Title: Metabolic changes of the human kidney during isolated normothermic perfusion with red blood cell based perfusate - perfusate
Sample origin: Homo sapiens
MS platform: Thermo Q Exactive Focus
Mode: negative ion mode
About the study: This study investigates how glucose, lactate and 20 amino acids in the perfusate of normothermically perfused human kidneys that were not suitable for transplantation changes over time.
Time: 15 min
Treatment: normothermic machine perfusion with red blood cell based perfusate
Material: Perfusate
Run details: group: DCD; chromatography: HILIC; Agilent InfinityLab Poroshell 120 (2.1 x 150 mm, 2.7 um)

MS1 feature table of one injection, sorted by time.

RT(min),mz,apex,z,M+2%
8.08,230.017,1.3e5,-,-
8.08,125.900,6.3e4,-,-
8.08,249.024,5.4e4,-,-
8.08,129.019,5.2e4,-,-
8.08,245.064,3.4e4,-,-
8.08,335.049,2.4e5,-,-
8.08,168.018,7.7e4,-,-
8.08,266.946,7.2e4,-,-
8.08,539.164,4.9e4,-,-
8.08,229.144,4.3e4,-,-
8.08,147.946,3.8e4,-,-
8.09,347.084,5.0e4,-,-
8.10,169.025,5.4e4,-,-
8.10,350.103,4.0e4,-,-
8.10,454.106,3.4e4,-,-
8.11,218.103,1.3e5,-,-
8.11,166.013,1.1e5,-,-
8.11,71.014,2.4e5,-,-
8.11,123.902,1.6e5,-,-
8.12,120.035,1.2e5,-,-
8.12,358.059,3.7e4,-,-
8.12,217.133,3.4e4,-,-
8.12,245.114,3.4e4,-,-
8.12,75.009,1.3e5,-,-
8.12,206.072,6.1e4,-,-
8.12,119.070,3.9e4,-,-
8.14,237.077,8.2e4,-,-
8.14,267.091,6.5e4,-,-
8.14,257.087,6.3e4,-,-
8.14,127.897,3.2e4,-,-
8.17,295.064,3.8e4,-,-
8.18,71.014,2.3e5,-,-
8.18,207.068,2.0e5,-,-
8.18,125.900,5.4e4,-,-
8.18,270.064,4.3e4,-,-
8.19,119.069,3.8e4,-,-
8.19,285.057,3.2e4,-,-
8.19,263.075,2.6e5,1,12
8.19,299.007,1.2e5,-,-
8.19,247.124,4.2e4,-,-
8.20,137.035,9.1e4,-,-
8.20,346.150,7.8e4,-,-
8.20,118.927,4.0e4,-,-
8.21,323.096,1.8e5,-,-
8.21,383.116,3.2e4,-,-
8.21,331.052,3.1e4,-,-
8.21,310.150,3.1e4,-,-
8.21,160.061,4.7e4,-,-
8.22,385.133,5.2e4,-,-
8.22,152.996,5.0e4,-,-
8.22,138.860,4.6e4,-,-
8.22,243.046,4.1e4,-,-
8.22,203.053,2.5e5,-,-
8.22,245.064,3.5e4,-,-
8.25,103.040,2.0e5,-,-
8.25,181.136,1.4e5,-,-
8.25,292.115,3.5e4,-,-
8.26,181.008,1.3e5,-,-
8.26,229.119,1.7e5,-,-
8.26,116.035,7.3e4,-,-
8.28,328.124,2.7e5,1,-
8.28,71.014,2.0e5,-,-
8.28,468.158,7.7e4,-,-
8.28,432.136,6.1e4,-,-
8.28,375.059,5.8e4,-,-
8.28,184.079,4.9e4,-,-
8.28,312.118,9.8e4,-,-
8.28,399.127,6.8e4,-,-
8.29,71.014,1.8e5,-,-
8.29,181.138,1.2e5,-,-
8.29,315.142,4.2e4,-,-
8.30,249.061,4.3e4,-,-
8.30,326.109,3.3e4,-,-
8.30,332.096,7.2e4,-,-
8.30,209.064,4.7e4,-,-
8.30,185.994,4.2e4,-,-
8.31,210.038,1.9e5,-,-
8.31,415.121,1.4e5,1,-
8.31,181.136,1.2e5,-,-
8.31,213.012,5.7e4,-,-
8.31,450.147,3.7e4,-,-
8.32,373.141,2.8e5,-,-
8.32,279.060,7.5e4,-,-
8.33,129.032,5.0e4,-,-
8.33,150.017,3.4e4,-,-
8.33,227.960,2.7e5,-,-
8.33,71.014,1.7e5,-,-
8.36,181.005,1.2e5,-,-
8.36,278.093,1.2e5,-,-
8.36,561.201,7.7e4,-,-
8.36,125.900,5.5e4,-,-
8.36,119.000,4.0e4,-,-
8.39,281.997,5.5e4,-,-
8.40,215.129,6.7e4,-,-
8.40,229.070,3.6e4,-,-
8.40,267.060,5.7e4,-,-
8.40,560.205,3.8e4,-,-
8.41,326.088,1.5e5,1,-
8.41,365.120,1.2e5,-,-
8.41,353.145,4.1e4,-,-
